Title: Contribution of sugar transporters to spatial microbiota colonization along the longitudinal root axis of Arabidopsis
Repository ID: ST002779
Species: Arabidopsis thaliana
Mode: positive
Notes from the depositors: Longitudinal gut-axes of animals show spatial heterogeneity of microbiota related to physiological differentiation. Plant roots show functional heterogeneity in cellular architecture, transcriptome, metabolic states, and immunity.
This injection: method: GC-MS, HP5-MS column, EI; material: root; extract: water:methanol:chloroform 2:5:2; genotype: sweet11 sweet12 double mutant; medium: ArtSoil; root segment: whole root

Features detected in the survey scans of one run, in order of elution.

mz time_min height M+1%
72.1 13.56 5.7e3 -
173.0 13.56 3.5e3 -
135.0 13.56 2.0e3 -
114.1 13.56 1.1e4 -
230.1 13.56 9.8e3 -
204.1 13.56 9.7e3 -
116.0 13.56 8.7e3 -
115.0 13.56 8.3e3 -
362.2 13.56 7.3e3 37
140.0 13.56 4.3e3 -
258.1 13.56 4.0e3 -
272.1 13.56 4.0e3 -
144.0 13.56 3.1e3 -
112.0 13.56 3.0e3 -
70.0 13.56 2.5e3 -
98.0 13.56 2.1e3 -
153.0 13.56 1.9e3 -
213.0 13.56 1.8e3 -
89.0 13.56 1.8e3 -
85.0 13.56 1.8e3 -
141.0 13.56 1.7e3 -
200.0 13.56 1.6e3 -
90.0 13.56 1.3e3 -
301.1 13.56 9.7e3 34
130.0 13.56 9.5e3 -
129.0 13.56 9.0e3 -
273.1 13.56 8.4e3 27
132.0 13.56 7.3e3 -
142.0 13.56 7.1e3 -
188.1 13.56 6.3e3 -
344.2 13.56 6.0e3 38
228.1 13.56 6.0e3 -
146.1 13.56 5.9e3 -
84.0 13.56 5.3e3 -
216.1 13.56 5.2e3 -
244.1 13.56 5.0e3 -
83.0 13.56 4.9e3 -
291.1 13.56 4.2e3 -
113.0 13.56 3.9e3 -
231.0 13.56 3.7e3 -
172.0 13.56 3.1e3 -
174.0 13.56 2.7e3 -
86.0 13.56 2.6e3 -
61.0 13.56 2.5e3 -
99.0 13.56 2.0e3 -
167.0 13.56 1.7e3 -
202.1 13.56 1.6e3 -
71.0 13.56 1.6e3 -
214.0 13.56 1.6e3 -
329.1 13.56 1.4e3 -
257.1 13.57 8.6e3 -
154.0 13.57 3.9e3 -
102.0 13.57 2.4e3 -
183.0 13.57 1.6e3 -
118.0 13.57 1.6e3 -
212.0 13.57 1.4e3 -
317.1 13.57 1.3e3 -
191.0 13.57 6.2e3 23
143.0 13.57 2.5e3 -
450.2 13.58 8.5e3 40
305.1 13.58 6.1e3 32
169.0 13.58 2.6e3 -
346.1 13.58 2.4e3 -
163.0 13.58 1.5e3 -
318.0 13.58 1.3e3 -
215.0 13.58 1.3e3 -
254.0 13.58 2.5e3 -
255.0 13.58 1.9e3 -
253.0 13.59 8.1e3 -
331.1 13.59 3.7e3 35
269.0 13.59 1.2e3 -
309.1 13.59 3.8e3 23
307.1 13.62 3.4e3 29
277.1 13.62 1.9e3 -
333.1 13.62 3.0e3 -
332.1 13.67 1.2e3 -
317.1 13.68 5.0e3 29
111.0 13.68 1.4e3 -
140.0 13.68 1.4e3 -
201.1 13.69 3.5e3 -
251.0 13.69 2.7e3 -
152.0 13.69 2.4e3 -
220.0 13.69 1.2e3 -
221.0 13.69 4.6e3 25
188.0 13.69 2.3e3 -
97.0 13.69 2.1e3 -
257.1 13.69 2.8e3 -
247.0 13.69 2.6e3 26
103.9 13.69 1.8e3 -
299.0 13.71 1.7e3 -
174.0 13.73 2.1e3 -
277.1 13.74 1.7e3 -
276.0 13.74 1.4e3 -
292.1 13.75 1.0e4 32
205.0 13.75 2.7e3 -
333.1 13.75 1.9e3 33
305.1 13.75 1.9e3 -
307.1 13.75 2.1e3 35
93.0 13.82 3.0e3 -
65.0 13.82 2.3e3 -
91.0 13.82 4.1e3 -
121.1 13.82 9.5e3 11
120.0 13.83 9.3e3 -
94.0 13.83 2.6e3 -
107.0 13.83 2.5e3 -
218.0 13.84 1.3e3 -
258.1 13.84 2.6e3 -
172.0 13.84 2.2e3 -
334.2 13.85 8.8e3 31
128.0 13.85 5.9e3 -
244.1 13.85 4.9e3 -
276.0 13.85 1.7e3 31
245.1 13.85 1.5e3 -
156.0 13.85 1.4e3 -
392.1 13.85 3.4e3 38
302.1 13.85 3.0e3 -
189.0 13.87 1.9e3 -
204.1 13.87 1.1e4 -
206.0 13.87 2.1e3 -
163.0 13.87 1.4e3 -
252.9 13.88 1.4e3 -
205.0 13.88 4.6e3 -
475.0 13.88 8.8e3 46
403.0 13.88 6.1e3 30
415.0 13.88 5.3e3 35
326.0 13.88 3.4e3 -
193.0 13.88 2.9e3 -
491.0 13.88 1.6e3 -
382.9 13.88 1.3e3 -
267.0 13.89 1.1e4 28
295.1 13.89 1.0e4 -
459.0 13.89 7.8e3 46
327.0 13.89 6.8e3 29
191.0 13.89 4.5e3 -
489.1 13.89 3.7e3 -
296.1 13.89 3.6e3 -
461.0 13.89 3.1e3 -
384.9 13.89 3.1e3 -
477.0 13.89 2.9e3 42
413.0 13.89 2.9e3 -
339.0 13.89 2.8e3 -
248.9 13.89 2.7e3 23
145.0 13.89 2.5e3 -
279.0 13.89 2.4e3 -
87.0 13.89 2.2e3 -
359.0 13.89 1.8e3 -
473.0 13.89 1.4e3 -
310.9 13.89 1.3e3 -
325.0 13.89 8.6e3 -
399.0 13.89 2.6e3 43
250.9 13.89 2.2e3 -
297.0 13.89 2.1e3 -
444.9 13.89 1.6e3 33
385.9 13.89 1.5e3 -
414.0 13.89 1.5e3 -
265.0 13.89 4.4e3 28
490.1 13.89 2.1e3 -
386.9 13.89 1.7e3 -
179.0 13.89 1.3e3 -
224.1 13.90 3.1e3 -
118.1 13.91 5.0e3 -
315.0 13.92 1.4e3 31
246.0 13.92 1.8e3 -
227.0 13.92 1.3e3 -
299.0 13.93 2.9e3 -
270.0 13.93 1.7e3 -
110.0 13.93 1.5e3 -
140.0 13.94 1.8e3 -
343.1 13.96 2.0e3 -
146.1 13.97 2.7e3 -
174.1 13.97 2.2e3 -
191.1 13.97 8.9e3 21
217.1 13.97 5.4e3 -
142.0 13.97 3.5e3 -
199.1 13.97 1.7e3 -
218.0 13.98 2.2e3 -
157.0 13.99 2.4e3 -
292.1 13.99 2.7e3 -
256.0 13.99 1.4e3 -
184.0 14.00 2.2e3 -
333.1 14.00 4.5e3 28
99.0 14.00 1.5e3 -
117.0 14.00 5.2e3 -
259.0 14.00 2.0e3 23
129.0 14.01 5.2e3 -
231.1 14.01 3.9e3 -
67.0 14.01 3.2e3 -
143.0 14.01 2.9e3 -
219.0 14.01 1.5e3 -
211.0 14.01 1.0e4 17
183.0 14.01 7.1e3 -
305.1 14.01 6.4e3 34
221.0 14.01 6.1e3 25
285.0 14.01 3.0e3 24
229.0 14.01 2.2e3 -
185.0 14.01 2.1e3 -
258.0 14.01 2.1e3 -
319.1 14.01 2.0e3 -
301.0 14.01 1.9e3 -
116.0 14.01 1.7e3 -
